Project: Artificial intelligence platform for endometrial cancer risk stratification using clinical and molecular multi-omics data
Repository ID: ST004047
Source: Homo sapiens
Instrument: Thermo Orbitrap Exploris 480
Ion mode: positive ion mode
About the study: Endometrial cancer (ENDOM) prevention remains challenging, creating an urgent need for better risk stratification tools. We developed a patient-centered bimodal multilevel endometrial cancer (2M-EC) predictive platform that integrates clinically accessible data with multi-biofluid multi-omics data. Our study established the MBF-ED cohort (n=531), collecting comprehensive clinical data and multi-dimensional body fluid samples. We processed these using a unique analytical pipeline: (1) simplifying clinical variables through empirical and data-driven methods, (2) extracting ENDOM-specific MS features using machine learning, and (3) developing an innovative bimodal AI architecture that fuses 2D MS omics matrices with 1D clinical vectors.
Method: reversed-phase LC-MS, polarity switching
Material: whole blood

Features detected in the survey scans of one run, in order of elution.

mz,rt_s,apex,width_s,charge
142.123,551,5.0e5,17,-
534.391,552,1.4e6,3,-
121.101,552,6.5e5,10,-
134.145,552,5.1e5,21,-
149.132,552,4.6e5,9,-
211.169,553,5.5e6,4,-
271.227,553,2.4e6,4,-
198.185,553,2.4e6,5,-
245.175,553,2.4e6,3,-
163.148,553,2.3e6,3,-
181.159,553,2.0e6,4,-
771.645,553,1.3e6,3,-
270.243,553,1.3e6,5,-
287.222,553,7.3e5,5,-
417.372,553,7.0e5,6,-
123.117,553,6.7e5,11,-
678.470,554,6.4e5,5,-
91.095,555,5.3e5,22,-
626.521,555,4.5e5,7,-
532.373,555,1.1e6,6,-
205.159,555,5.1e5,18,-
527.409,555,4.7e5,8,-
89.071,555,4.2e5,9,-
599.502,556,2.8e6,22,1
83.060,556,1.4e6,19,-
456.405,556,9.4e5,5,-
555.292,556,7.8e5,3,-
560.406,556,7.6e5,3,-
379.284,557,4.3e6,4,1
391.357,557,4.1e6,5,-
539.429,557,3.5e6,5,1
485.399,557,2.0e6,5,-
597.483,557,1.2e6,5,-
482.421,557,1.0e6,5,-
343.263,557,9.5e5,4,-
361.273,557,9.4e5,3,-
407.315,557,7.5e5,4,-
467.389,557,6.5e5,5,-
425.362,557,6.0e5,3,-
561.412,557,4.6e6,4,-
628.195,557,1.5e6,3,1
223.169,557,1.4e6,5,-
371.101,557,1.1e6,3,-
375.362,557,1.1e6,5,-
457.404,557,7.8e5,5,-
181.086,557,6.3e5,4,-
671.567,557,6.3e5,5,-
492.344,557,5.6e5,3,-
77.079,557,4.7e5,15,-
355.070,558,1.5e6,3,-
138.089,558,6.3e5,15,-
118.129,559,8.4e5,7,-
104.992,559,4.5e5,11,-
562.422,559,6.1e6,5,-
491.371,559,2.5e6,5,1
581.308,559,2.0e6,4,1
441.357,559,1.2e6,5,-
568.427,559,7.5e5,3,-
390.345,559,4.3e5,19,-
415.357,560,5.8e6,5,1
291.232,560,1.7e6,3,-
451.378,560,1.4e6,5,-
397.346,560,7.7e5,5,-
349.346,560,6.3e5,3,-
621.300,560,4.8e5,3,-
89.109,560,4.3e5,11,-
510.355,560,4.2e5,7,-
339.289,561,1.9e6,10,1
752.558,561,1.0e6,16,-
571.432,561,9.0e5,5,-
524.299,561,5.4e5,5,-
836.544,561,4.5e5,3,-
313.274,561,8.7e5,13,-
399.326,561,4.2e5,4,-
249.185,562,9.2e5,11,-
423.383,562,8.4e5,5,-
737.511,562,5.0e5,7,-
475.298,563,1.3e6,3,1
723.543,563,1.0e6,3,-
592.412,563,9.8e5,3,-
709.528,563,7.6e5,3,-
342.308,563,6.1e5,6,-
830.555,563,4.4e5,4,-
658.509,563,4.2e5,13,-
116.112,563,4.2e5,11,-
328.321,563,7.6e5,3,-
419.234,563,5.9e5,3,-
363.172,563,4.7e5,3,-
533.350,564,1.0e6,4,1
365.338,564,5.6e5,5,-
493.292,564,5.6e5,3,-
482.404,564,5.0e5,5,-
467.457,565,1.7e6,4,1
425.305,565,1.9e6,3,-
526.428,565,1.7e6,5,-
614.483,565,7.0e5,17,-
512.414,565,6.4e5,10,-
730.595,565,5.5e5,7,-
663.453,566,4.3e6,7,1
277.216,566,4.1e6,15,1
